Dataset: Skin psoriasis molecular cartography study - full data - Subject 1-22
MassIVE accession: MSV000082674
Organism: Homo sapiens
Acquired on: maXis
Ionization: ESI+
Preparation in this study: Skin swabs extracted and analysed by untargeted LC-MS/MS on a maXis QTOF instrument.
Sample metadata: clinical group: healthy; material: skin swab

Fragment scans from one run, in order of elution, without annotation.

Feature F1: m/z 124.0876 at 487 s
84.0449,2
124.0867,100

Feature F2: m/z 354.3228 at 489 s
79.0236,6
93.0304,7
95.0841,4
96.0137,6
99.0646,8
111.0786,5
113.0782,6
131.0873,16
139.1493,8
295.1691,5
313.2825,5
314.3053,5
331.3010,100
332.3096,15
337.3337,3
349.3196,4
354.3196,77

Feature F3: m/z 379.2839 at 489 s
95.0813,66
157.0500,47
256.2242,50
257.2295,79
329.3988,25
362.1526,30
362.1910,100
365.2635,41
377.2430,20

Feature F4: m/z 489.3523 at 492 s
141.1645,15
169.0261,18
169.0824,10
179.1054,13
215.1231,9
233.1117,100
233.1836,16
235.1266,18
265.1163,17
271.2028,10
277.8599,5
277.9730,6
331.1709,15
445.1370,11
449.2981,10
451.2985,9
487.3447,23

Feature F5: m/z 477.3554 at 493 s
97.0668,11
119.0852,8
176.0817,7
197.0402,10
199.1063,7
252.0395,6
273.1774,7
281.0818,11
307.1207,8
309.1772,4
347.1362,7
356.0829,10
357.0666,4
380.2488,7
394.2875,6
395.2809,7
397.3348,6
399.1714,5
432.0200,12
455.8508,3
475.4073,5
477.3555,100

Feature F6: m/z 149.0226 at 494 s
121.0272,20
149.0235,100

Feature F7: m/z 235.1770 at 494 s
86.0977,15
193.2805,2
235.1788,100

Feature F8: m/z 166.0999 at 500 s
107.0615,4
124.0855,44
125.0741,5
151.0093,6
166.0970,100

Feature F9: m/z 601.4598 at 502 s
97.0640,2
99.0810,2
101.0562,1
124.0849,2
126.0660,3
135.0784,2
157.1173,2
175.1293,2
183.1002,1
189.1621,2
191.1324,2
204.0643,2
211.0381,2
231.1022,2
231.1632,2
235.1982,2
273.1905,1
323.0924,1
365.2507,2
375.1855,1
411.3608,4
412.3626,2
413.3400,2
444.3287,2
567.4120,2
599.3172,3
599.4380,3
601.4661,100

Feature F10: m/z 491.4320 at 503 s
124.0886,30
133.0832,44
141.1670,21
163.1131,21
173.0961,15
177.1127,40
195.1226,25
205.1447,15
207.1312,19
221.1405,13
239.1530,80
240.1472,29
249.1119,14
271.1526,15
341.3428,22
359.2227,16
410.8081,19
417.3032,13
446.8495,16
447.3994,19
472.2591,9
473.1468,8
475.3619,18
476.2736,12
489.2607,19
489.3693,24
491.4389,100

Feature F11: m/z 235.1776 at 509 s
86.0948,15
235.1786,100

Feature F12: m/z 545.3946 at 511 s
97.0630,5
102.0684,6
124.0883,5
126.0241,5
130.1570,3
185.1133,11
186.1225,3
193.1461,4
211.2027,3
212.0372,3
213.1245,4
233.1691,3
237.1837,3
253.2906,3
261.1525,3
265.0805,25
266.0938,6
309.2873,3
390.2639,6
405.2357,25
406.2462,13
442.3048,5
447.2866,5
488.3243,3
525.4152,4
529.3889,3
543.3759,4
545.3966,100

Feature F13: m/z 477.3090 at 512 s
101.0575,5
123.0427,7
123.0771,7
196.9965,24
197.1492,9
237.1844,5
241.1616,6
337.1547,39
338.1516,18
346.2786,4
355.1722,4
364.1905,7
364.2820,3
379.1817,4
389.1220,6
419.2711,7
431.2419,8
433.2103,9
441.3743,6
442.3910,6
443.3345,4
445.2321,4
474.2574,3
474.3960,9
475.2423,5
475.3788,6
475.4236,6
477.3037,100

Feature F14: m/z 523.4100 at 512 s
90.0646,5
101.0696,3
123.0835,5
145.1326,5
169.0185,4
175.1282,4
181.0793,4
187.0348,21
211.1255,4
213.1113,4
213.1882,4
217.0481,4
243.0994,100
245.0942,5
251.1918,5
298.3414,4
319.2212,3
341.2981,4
349.2643,4
355.2407,4
379.3534,4
383.2509,42
384.2574,6
385.2617,9
509.1786,3
521.3816,4
521.4229,4
523.4085,49

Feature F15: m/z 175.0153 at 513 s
135.0739,26
175.0146,100

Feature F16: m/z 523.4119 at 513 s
85.1053,4
89.0602,4
101.0715,7
105.0734,4
111.0832,4
145.1207,12
146.1268,6
169.0301,3
187.0343,20
194.0894,3
224.1935,4
233.1709,5
240.2241,3
243.0972,90
244.0979,5
251.2110,3
351.3293,4
383.2590,50
384.2633,5
385.2580,3
467.3434,3
468.1756,4
483.3235,3
505.4453,3
507.4452,3
521.3467,3
521.4232,7
523.4152,100

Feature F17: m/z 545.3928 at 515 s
185.1142,11
265.0797,30
266.0834,2
405.2361,31
406.2401,7
545.3938,100

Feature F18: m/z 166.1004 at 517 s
124.0864,100
125.0722,19

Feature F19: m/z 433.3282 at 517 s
81.0654,40
91.0615,25
98.9829,26
117.0902,22
127.1457,100
149.0271,40
150.0308,29
197.0131,18
199.1492,18
255.2624,21
271.0995,15
293.1712,50
317.2488,29
413.3750,21
414.3735,29
415.3480,7
431.3233,21
431.3833,26

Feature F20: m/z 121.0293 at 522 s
105.0704,5
111.0411,16
121.0283,100

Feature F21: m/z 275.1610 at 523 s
149.0224,100
213.1510,21
273.1522,19

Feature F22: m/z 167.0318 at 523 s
83.0187,18
124.0859,100
125.0940,49
135.8277,9

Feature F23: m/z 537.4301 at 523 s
99.0464,6
118.0833,7
118.1212,8
142.1664,5
145.1223,18
177.0055,6
187.0362,33
243.0991,56
262.2528,6
263.2379,6
280.2637,25
281.3024,8
282.2741,19
292.1577,6
295.1135,9
309.0988,6
321.1802,7
336.0333,8
363.1659,6
383.2577,23
384.2567,13
397.2749,20
477.2843,12
505.7137,6
518.4943,7
519.5072,8
535.4034,9
537.4285,100

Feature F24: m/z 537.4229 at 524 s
98.9817,6
145.1204,11
149.0218,9
167.0339,5
171.1047,5
177.1669,11
187.0358,5
209.1178,7
214.1658,4
227.1356,6
243.0974,54
244.0969,9
262.2499,6
263.2446,6
264.2326,6
275.1658,11
280.2607,17
281.2726,6
282.2788,10
298.2760,5
365.1692,5
379.3023,9
383.2516,49
384.2652,6
397.2649,19
518.4854,5
534.2665,5
537.4297,100

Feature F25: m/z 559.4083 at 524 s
139.0892,6
140.0709,7
149.0271,13
174.9751,7
175.1341,7
185.1161,25
187.1110,6
197.2213,9
223.1608,7
225.1674,8
233.1748,7
247.0752,9
249.1020,8
253.9780,12
265.0804,35
266.0912,13
287.0351,7
327.0135,7
391.2176,7
405.2370,31
406.2433,9
410.1317,7
419.2453,20
420.2617,9
431.9171,7
435.1047,7
521.4351,6
559.4067,100

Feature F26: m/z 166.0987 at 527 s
124.0883,20
166.0972,100

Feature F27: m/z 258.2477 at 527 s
98.0664,17
103.0745,14
107.0825,15
114.0969,12
146.1246,28
165.0625,5
177.1698,15
180.1168,8
195.0944,8
211.1394,10
219.1103,13
219.2116,17
237.2140,15
258.2478,100

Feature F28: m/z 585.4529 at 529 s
168.0808,6
211.1515,3
397.3458,6
398.3477,6
411.3605,100
412.3658,26
413.3652,7
435.3704,4
583.4623,6
585.4604,5

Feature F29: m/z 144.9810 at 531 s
85.0411,14
103.9584,13
104.0469,13
121.9646,100
122.0937,3
131.9577,5
144.9827,87

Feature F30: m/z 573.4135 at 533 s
95.0514,3
124.0842,5
125.0927,3
133.0738,3
147.1012,3
169.0397,4
175.1120,3
190.1170,3
231.1241,2
233.1709,2
243.2106,3
264.1518,3
278.1620,2
287.1595,3
291.2255,3
295.1518,2
300.2632,2
313.2828,2
345.2014,7
352.2284,3
419.2572,2
479.3110,2
536.4384,2
570.4334,2
571.4244,3
571.4530,3
571.5040,2
573.4098,100

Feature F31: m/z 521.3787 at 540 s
111.0806,4
123.1110,5
124.0854,4
126.0859,4
145.0986,3
155.1396,4
169.0814,4
195.1081,3
203.1339,3
219.1366,4
235.1269,2
251.2553,3
263.2313,4
285.2629,4
291.1635,4
319.1772,5
355.2840,19
357.1458,2
377.2665,5
445.3573,3
469.3504,3
474.4775,3
505.4161,3
505.4758,6
518.4998,3
519.2860,3
519.4059,5
521.3851,100

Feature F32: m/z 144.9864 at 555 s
85.0766,7
103.9537,12
121.9661,100
122.9720,4
123.9631,5

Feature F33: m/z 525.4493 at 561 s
111.0760,4
167.1060,3
179.0989,4
190.9005,7
218.0549,6
219.8465,4
230.2564,5
235.1679,4
238.2457,9
247.0383,4
250.2560,17
251.2570,6
263.1209,6
264.2590,4
268.2591,4
321.1243,6
466.2605,3
488.4957,6
504.4905,3
506.4938,13
507.4875,6
508.4970,4
516.8568,7
522.5856,5
523.2990,5
523.4359,11
523.5936,3
525.4490,100

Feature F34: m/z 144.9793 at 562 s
85.0388,17
104.0443,20
121.9656,100
131.9597,16
144.9799,68

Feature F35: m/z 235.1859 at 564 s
86.1009,100
87.0994,39
163.0675,48
165.0945,33
166.1320,35

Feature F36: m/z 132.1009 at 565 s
86.0968,47
132.1012,100

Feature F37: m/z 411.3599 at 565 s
163.1065,9
163.1458,13
175.1082,11
205.2002,7
267.1252,2
275.2636,3
318.1385,7
395.2537,6
409.1777,3
411.3588,100

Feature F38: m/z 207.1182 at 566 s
104.0431,5
124.0870,10
148.0862,2
150.0614,7
165.1120,28
166.0990,12
190.1216,4
207.1214,100

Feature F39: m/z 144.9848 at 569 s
85.0409,19
121.9652,100
122.9702,7
131.9717,10
144.9815,65

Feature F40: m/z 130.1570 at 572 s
97.0676,5
98.0741,6
113.0328,7
130.1583,100

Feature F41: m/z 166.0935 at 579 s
124.0857,14
126.0412,1
148.0861,2
151.0120,3
166.0964,100

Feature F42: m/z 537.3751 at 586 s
95.0853,64
173.0798,72
225.0873,65
226.1007,60
279.2315,79
282.2660,95
303.1471,65
308.8022,83
330.2169,67
369.1777,64
379.2889,100
382.8067,63
411.3765,59
444.8062,75
455.2653,59
518.4717,64

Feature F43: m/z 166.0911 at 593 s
124.0857,100
148.0885,18

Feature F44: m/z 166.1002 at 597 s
114.9582,1
124.0860,14
125.0664,3
166.0967,100

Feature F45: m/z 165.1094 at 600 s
121.9718,7
124.0662,5
124.0859,30
125.0693,19
148.0850,7
149.0869,5
165.1127,100
